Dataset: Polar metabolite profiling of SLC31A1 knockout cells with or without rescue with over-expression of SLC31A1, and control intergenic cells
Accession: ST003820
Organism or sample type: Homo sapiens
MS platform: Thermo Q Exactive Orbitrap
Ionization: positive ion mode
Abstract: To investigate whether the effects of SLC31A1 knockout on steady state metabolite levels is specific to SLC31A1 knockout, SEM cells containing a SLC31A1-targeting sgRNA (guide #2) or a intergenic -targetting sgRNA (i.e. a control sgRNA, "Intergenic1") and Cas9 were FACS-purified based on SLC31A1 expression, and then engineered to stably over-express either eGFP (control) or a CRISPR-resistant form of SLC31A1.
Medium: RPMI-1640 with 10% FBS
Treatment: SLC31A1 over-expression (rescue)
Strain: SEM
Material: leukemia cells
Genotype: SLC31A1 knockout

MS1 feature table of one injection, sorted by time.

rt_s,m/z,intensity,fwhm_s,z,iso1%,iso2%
528,133.073,7.8e5,6,-,-,-
528,84.044,7.6e5,19,-,-,-
528,193.082,5.1e5,22,-,-,-
528,605.064,5.0e5,11,-,-,-
528,80.948,3.7e5,16,-,-,-
528,215.103,2.7e5,21,-,-,-
528,232.044,2.7e5,11,-,-,-
530,195.080,1.5e6,10,-,-,-
530,161.056,1.4e6,17,-,-,-
530,390.060,9.1e5,10,-,-,-
530,552.060,5.5e5,6,-,-,-
530,607.061,4.9e5,13,-,-,-
532,709.073,3.9e6,14,-,-,-
532,499.057,3.6e6,14,-,-,-
532,444.057,3.5e6,16,-,-,-
532,497.060,3.2e6,13,-,-,-
532,501.054,2.7e6,13,-,-,-
532,310.113,2.5e6,11,-,-,-
532,336.053,2.4e6,19,-,-,-
532,285.047,2.4e6,16,-,-,-
532,393.050,1.9e6,16,-,-,-
532,258.001,1.9e6,8,-,-,-
532,719.058,1.8e6,11,-,-,-
532,385.154,1.6e6,10,-,-,-
532,292.103,1.5e6,13,-,-,-
532,179.040,1.3e6,19,-,-,-
532,518.039,1.1e6,17,-,-,-
532,258.224,1.1e6,14,-,-,-
532,676.064,1.0e6,14,-,-,-
532,450.048,9.7e5,17,-,-,-
532,707.076,9.5e5,14,-,-,-
532,495.063,9.4e5,14,-,-,-
532,395.047,9.2e5,17,-,-,-
532,389.056,8.7e5,14,-,-,-
532,316.057,7.5e5,11,-,-,-
532,164.029,4.8e5,6,-,-,-
532,79.229,3.1e5,8,-,-,-
533,448.050,3.4e6,13,-,-,-
533,107.065,3.0e6,10,-,-,-
533,439.065,2.4e6,13,-,-,-
533,78.067,2.1e6,11,-,-,-
533,177.043,1.9e6,16,-,-,-
533,391.053,1.9e6,14,-,-,-
533,422.050,1.8e6,11,-,-,-
533,194.066,1.8e6,13,-,-,-
533,414.065,1.7e6,11,-,-,-
533,388.080,1.6e6,14,-,-,-
533,132.059,1.5e6,10,-,-,-
533,503.051,1.3e6,14,-,-,-
533,377.050,1.1e6,16,-,-,-
533,258.140,1.1e6,14,-,-,-
533,98.984,9.7e5,10,-,-,-
533,458.123,8.1e5,5,-,-,-
533,387.084,7.8e5,13,-,-,-
533,240.099,7.5e5,14,-,-,-
533,234.097,7.5e5,32,-,-,-
533,290.135,7.1e5,16,-,-,-
533,101.017,6.8e5,14,-,-,-
533,660.064,5.1e5,14,-,-,-
533,171.149,4.8e5,16,-,-,-
533,124.072,3.6e5,6,-,-,-
533,114.111,3.2e5,92,-,-,-
535,283.110,3.7e6,16,-,-,-
535,132.070,3.2e6,13,-,-,-
535,132.059,2.7e6,11,-,-,-
535,133.074,2.7e6,13,-,-,-
535,371.042,2.1e6,21,-,-,-
535,305.084,1.4e6,11,-,-,-
535,258.084,1.4e6,13,-,-,-
535,132.087,1.1e6,11,-,-,-
535,157.074,1.1e6,11,-,-,-
535,84.044,1.0e6,8,-,-,-
535,132.024,1.0e6,13,-,-,-
535,196.064,9.6e5,11,-,-,-
535,399.032,9.3e5,8,-,-,-
535,523.198,8.4e5,8,-,-,-
535,258.069,7.4e5,10,-,-,-
535,132.036,6.0e5,16,-,-,-
535,181.038,5.8e5,22,-,-,-
535,197.056,5.2e5,30,-,-,-
535,266.096,5.0e5,6,-,-,-
535,184.108,5.0e5,64,-,-,-
535,358.072,4.7e5,21,-,-,-
535,91.735,3.8e5,16,-,-,-
536,446.159,2.6e6,8,-,-,-
536,397.154,2.5e6,6,-,-,-
536,258.219,2.5e6,16,-,-,-
536,261.605,2.4e6,5,-,-,-
536,164.091,2.3e6,22,-,-,-
536,133.063,2.1e6,10,-,-,-
536,258.088,1.8e6,14,-,-,-
536,389.179,1.7e6,6,-,-,-
536,258.157,1.2e6,8,-,-,-
536,86.096,8.0e5,16,-,-,-
536,270.110,7.4e5,14,-,-,-
536,117.076,5.2e5,14,-,-,-
536,71.072,4.9e5,11,-,-,-
536,115.050,4.4e5,14,-,-,-
538,251.124,3.3e6,8,-,-,-
538,114.066,2.9e6,16,-,-,-
538,536.118,2.6e6,6,-,-,-
538,111.092,2.2e6,84,-,-,-
538,431.147,1.8e6,6,-,-,-
538,335.091,1.8e6,22,-,-,-
538,135.095,1.6e6,13,-,-,-
538,515.213,1.6e6,10,-,-,-
538,98.984,1.3e6,5,-,-,-
538,315.264,7.3e5,21,-,-,-
538,71.073,6.8e5,13,-,-,-
538,318.077,6.4e5,14,-,-,-
538,230.078,4.5e5,16,-,-,-
538,140.126,4.4e5,27,-,-,-
540,296.066,1.8e6,11,-,-,-
540,405.209,1.6e6,17,-,-,-
540,105.104,9.7e5,16,-,-,-
540,163.108,6.5e5,14,-,-,-
540,145.133,6.4e5,16,-,-,-
540,247.973,5.2e5,16,-,-,-
541,232.081,4.8e5,10,-,-,-
543,186.160,5.9e5,44,-,-,-
543,182.033,5.2e5,16,-,-,-
543,141.139,4.7e5,76,-,-,-
543,203.103,4.3e5,13,-,-,-
543,221.113,4.1e5,8,-,-,-
543,259.093,3.8e5,11,-,-,-
543,278.124,3.0e5,14,-,-,-
544,104.103,1.4e6,10,-,-,-
544,217.129,9.0e5,14,-,-,-
544,243.097,6.6e5,32,-,-,-
544,104.112,6.5e5,13,-,-,-
544,211.019,3.6e5,8,-,-,-
544,277.103,3.4e5,10,-,-,-
544,789.619,3.0e5,8,-,-,-
544,284.197,2.8e5,41,-,-,-
544,215.103,2.1e5,8,-,-,-
546,309.129,3.8e6,13,1,15,-
546,100.112,1.3e6,27,-,-,-
546,141.999,1.1e6,14,-,-,-
546,196.081,6.4e5,10,-,-,-
546,333.065,6.3e5,27,-,-,-
546,291.118,6.0e5,8,-,-,-
546,201.037,5.5e5,13,-,-,-
546,201.087,5.2e5,14,-,-,-
546,131.082,5.1e5,10,-,-,-
546,192.086,3.2e5,13,-,-,-
546,228.098,2.8e5,38,-,-,-
546,268.103,2.7e5,8,-,-,-
546,229.199,2.7e5,40,-,-,-
546,148.114,2.6e5,10,-,-,-
546,709.128,2.5e5,6,-,-,-
546,104.114,2.5e5,11,-,-,-
546,173.128,2.2e5,11,-,-,-
547,114.091,3.7e6,11,-,-,-
547,155.045,2.8e6,11,1,8,-
547,188.103,1.2e6,13,-,-,-
547,200.053,7.7e5,8,-,-,-
547,182.084,6.6e5,21,-,-,-
547,116.063,6.6e5,24,-,-,-
547,270.054,6.6e5,19,-,-,-
547,177.087,6.5e5,14,-,-,-
547,204.087,5.9e5,18,-,-,-
547,115.075,4.6e5,11,-,-,-
547,119.045,4.5e5,13,-,-,-
547,193.097,4.3e5,19,-,-,-
547,329.145,3.9e5,10,-,-,-
547,247.128,3.8e5,11,-,-,-
547,123.988,3.5e5,11,-,-,-
547,224.112,3.4e5,8,-,-,-
547,104.113,3.0e5,10,-,-,-
547,235.092,2.8e5,6,-,-,-
547,224.076,2.6e5,13,-,-,-
547,112.051,2.5e5,10,-,-,-
547,210.087,2.2e5,16,-,-,-
547,144.138,2.1e5,14,-,-,-
547,445.978,2.1e5,18,-,-,-
547,373.040,2.0e5,14,-,-,-
549,323.095,2.6e6,19,1,10,-
549,377.203,7.6e5,11,-,-,-
549,194.118,5.9e5,46,-,-,-
549,218.113,5.0e5,17,-,-,-
549,153.066,4.8e5,24,-,-,-
549,109.101,3.7e5,19,-,-,-
549,187.225,3.2e5,11,-,-,-
549,245.113,2.8e5,11,-,-,-
549,144.065,2.8e5,6,-,-,-
549,185.092,2.6e5,35,-,-,-
549,222.097,2.4e5,10,-,-,-
549,211.071,2.4e5,16,-,-,-
549,214.082,2.3e5,16,-,-,-
549,174.076,2.2e5,8,-,-,-
549,237.108,2.1e5,8,-,-,-
549,214.180,2.0e5,10,-,-,-
551,139.123,2.5e6,142,-,-,-
551,144.048,9.3e5,40,-,-,-
551,108.056,6.6e5,21,-,-,-
551,104.104,6.3e5,6,-,-,-
551,286.151,5.1e5,14,-,-,-
551,189.123,5.1e5,19,-,-,-
551,226.180,4.5e5,24,-,-,-
551,143.081,3.4e5,38,-,-,-
551,502.137,2.9e5,8,-,-,-
551,399.188,2.7e5,10,-,-,-
551,361.050,2.7e5,8,-,-,-
551,154.044,2.6e5,8,-,-,-
551,142.061,2.6e5,11,-,-,-
551,188.176,2.4e5,10,-,-,-
551,212.164,2.2e5,11,-,-,-
551,99.055,2.2e5,38,-,-,-
551,183.076,2.1e5,16,-,-,-
552,248.035,2.5e6,16,-,-,-
552,122.071,2.2e6,41,-,-,-
552,339.108,1.4e6,11,-,-,-
552,229.118,1.0e6,16,-,-,-
552,345.077,6.9e5,19,-,-,-
552,192.039,6.4e5,13,-,-,-
552,387.213,5.8e5,18,-,-,-
552,213.087,5.3e5,19,-,-,-
552,75.100,4.4e5,43,-,-,-
552,128.082,4.0e5,21,-,-,-
552,157.097,3.7e5,34,-,-,-
552,370.052,2.6e5,8,-,-,-
552,230.113,2.3e5,34,-,-,-
552,374.131,2.3e5,11,-,-,-
554,113.107,3.8e6,107,-,-,-
554,72.081,2.0e6,45,-,-,-
554,115.123,2.0e6,57,-,-,-
554,143.154,9.5e5,69,-,-,-
554,154.100,8.0e5,13,-,-,-
554,103.050,6.0e5,13,-,-,-
554,304.161,5.6e5,16,-,-,-
554,147.089,4.6e5,10,-,-,-
554,130.059,3.5e5,18,-,-,-
554,130.038,3.4e5,16,-,-,-
554,426.048,2.8e5,13,-,-,-
554,194.052,2.1e5,11,-,-,-
555,147.081,2.5e6,14,-,-,-
555,405.223,1.5e6,18,1,28,-
555,147.125,9.9e5,11,-,-,-
555,130.090,8.7e5,18,-,-,-
555,316.127,8.1e5,11,-,-,-
555,197.092,6.7e5,26,-,-,-
555,470.261,6.3e5,14,-,-,-
555,191.040,5.8e5,10,-,-,-
555,244.191,3.5e5,18,-,-,-
555,145.097,3.5e5,14,-,-,-
555,214.119,3.1e5,24,-,-,-
555,124.041,3.1e5,26,-,-,-
555,246.181,3.0e5,38,-,-,-
555,184.181,2.8e5,40,-,-,-
555,517.121,2.7e5,8,-,-,-
555,73.076,2.7e5,38,-,-,-
555,298.097,2.5e5,13,-,-,-
555,214.099,2.4e5,13,-,-,-
555,156.138,2.3e5,38,-,-,-
557,130.054,2.2e6,13,-,-,-
557,235.634,1.9e6,11,2,27,-
557,230.186,1.3e6,35,-,-,-
557,942.075,7.1e5,6,-,-,-
557,185.032,4.8e5,11,-,-,-
557,80.049,4.4e5,14,-,-,-
557,352.321,3.3e5,40,-,-,-
557,210.072,3.2e5,10,-,-,-
557,195.038,3.1e5,8,-,-,-
557,85.052,2.8e5,10,-,-,-
557,237.196,2.5e5,41,-,-,-
557,358.164,2.5e5,14,-,-,-
559,169.058,3.6e6,13,-,-,-
559,158.165,1.5e6,54,-,-,-
559,131.047,1.5e6,18,-,-,-
559,110.027,9.4e5,14,-,-,-
559,686.099,7.8e5,11,-,-,-
559,73.790,6.5e5,16,-,-,-
559,151.048,5.7e5,13,-,-,-
559,112.039,5.7e5,14,-,-,-
559,73.789,5.1e5,14,-,-,-
559,542.069,4.7e5,13,-,-,-
559,202.217,3.6e5,40,-,-,-
559,152.031,3.4e5,14,-,-,-
559,174.087,3.4e5,34,-,-,-
559,137.034,3.1e5,16,-,-,-
559,107.060,2.9e5,22,-,-,-
559,787.604,2.3e5,19,-,-,-
559,428.037,2.2e5,13,-,-,-
559,502.065,2.1e5,19,-,-,-
560,147.082,3.6e6,16,-,-,-
560,147.030,1.1e6,11,-,-,-
560,130.010,9.2e5,10,-,-,-
560,190.118,8.4e5,16,-,-,-
560,332.562,8.0e5,11,-,-,-
560,177.123,6.9e5,14,-,-,-
560,147.086,6.5e5,13,-,-,-
560,130.058,6.0e5,16,-,-,-
560,768.091,4.5e5,11,-,-,-
560,85.028,4.4e5,16,-,-,-
560,236.076,3.4e5,25,-,-,-
560,214.071,2.4e5,22,-,-,-
562,147.084,1.7e6,14,-,-,-
562,130.056,1.4e6,13,-,-,-
562,147.065,5.3e5,11,-,-,-
562,225.054,5.0e5,19,-,-,-
562,137.065,2.1e5,21,-,-,-
563,167.048,1.4e6,14,-,-,-
563,147.066,7.8e5,21,-,-,-
563,130.042,7.5e5,18,-,-,-
563,251.036,5.3e5,10,-,-,-
563,329.193,4.4e5,14,-,-,-
563,259.092,3.2e5,18,-,-,-
563,147.057,3.1e5,16,-,-,-
563,127.020,3.0e5,10,-,-,-
563,130.034,2.8e5,14,-,-,-
563,150.084,2.7e5,11,-,-,-
563,112.051,2.7e5,21,-,-,-
563,126.055,2.3e5,22,-,-,-
565,114.091,3.3e6,10,-,-,-
565,129.139,2.5e6,18,-,-,-
565,199.071,2.4e6,14,1,10,-
565,272.172,1.2e6,21,-,-,-
565,147.123,8.9e5,14,-,-,-
565,232.149,7.4e5,34,-,-,-
565,108.011,5.6e5,11,-,-,-
565,205.082,5.2e5,22,-,-,-
565,130.060,4.3e5,13,-,-,-
565,143.049,3.8e5,13,-,-,-
565,180.087,3.3e5,38,-,-,-
565,230.044,2.9e5,10,-,-,-
565,732.553,2.1e5,19,-,-,-
567,113.107,3.5e6,56,-,-,-
567,360.150,2.4e6,16,1,15,-
567,230.150,1.3e6,11,-,-,-
567,523.048,7.0e5,8,-,-,-
567,398.033,5.7e5,11,-,-,-
567,166.097,5.3e5,22,-,-,-
567,148.004,5.1e5,11,-,-,-
567,145.049,4.6e5,16,-,-,-
567,154.061,3.8e5,30,-,-,-
567,155.107,3.6e5,45,-,-,-
567,127.021,3.5e5,6,-,-,-
567,127.039,3.5e5,16,-,-,-
567,126.066,3.1e5,43,-,-,-
567,200.103,3.1e5,35,-,-,-
567,126.027,2.9e5,8,-,-,-
567,508.105,2.9e5,8,-,-,-
567,168.077,2.6e5,32,-,-,-
567,343.123,2.5e5,10,-,-,-
568,116.034,3.4e6,11,-,-,-
568,112.087,1.5e6,27,-,-,-
568,244.165,1.2e6,18,-,-,-
568,112.112,1.1e6,51,-,-,-
568,88.039,1.0e6,11,-,-,-
568,381.079,9.4e5,13,1,20,-
568,389.178,6.5e5,10,-,-,-
568,157.061,6.4e5,21,-,-,-
568,550.161,6.4e5,13,-,-,-
568,325.113,5.6e5,14,-,-,-
568,134.058,5.3e5,11,-,-,-
568,74.024,5.3e5,13,-,-,-
568,144.077,4.6e5,16,-,-,-
568,773.077,4.6e5,8,-,-,-
568,217.118,4.5e5,14,-,-,-
568,125.107,3.7e5,46,-,-,-
568,276.155,3.3e5,13,-,-,-
568,344.066,3.1e5,8,-,-,-
568,387.199,3.0e5,6,-,-,-
568,158.081,2.9e5,14,-,-,-
568,941.994,2.9e5,13,-,-,-
568,420.015,2.3e5,10,-,-,-
568,268.103,2.3e5,21,-,-,-
570,95.060,3.9e6,21,1,7,-
570,473.120,2.1e6,13,1,20,-
570,169.986,7.4e5,19,-,-,-
570,217.082,6.5e5,18,-,-,-
570,205.118,6.4e5,13,-,-,-
570,161.056,5.4e5,11,-,-,-
570,233.113,4.3e5,29,-,-,-
570,245.233,3.6e5,38,-,-,-
570,215.114,3.1e5,14,-,-,-
570,301.187,2.2e5,6,-,-,-
571,90.091,2.5e6,13,-,-,-
571,129.139,2.4e6,27,-,-,-
571,155.043,2.3e6,11,-,-,-
571,171.185,4.2e5,21,-,-,-
571,666.133,3.8e5,11,-,-,-
571,136.087,3.6e5,27,-,-,-
571,192.087,3.1e5,11,-,-,-
571,134.045,2.9e5,16,-,-,-
571,304.114,2.8e5,14,-,-,-
571,293.134,2.8e5,13,-,-,-
571,169.097,2.6e5,29,-,-,-
571,178.123,2.5e5,16,-,-,-
571,277.103,2.4e5,16,-,-,-
573,242.079,9.5e5,14,-,-,-
573,227.148,8.4e5,14,-,-,-
573,233.077,7.4e5,18,-,-,-
573,72.044,2.7e5,16,-,-,-
573,275.124,2.5e5,11,-,-,-
573,255.059,2.1e5,8,-,-,-
575,190.071,2.4e6,13,-,-,-
575,263.087,1.6e6,13,-,-,-
575,212.053,1.1e6,11,-,-,-
575,153.000,9.0e5,104,-,-,-
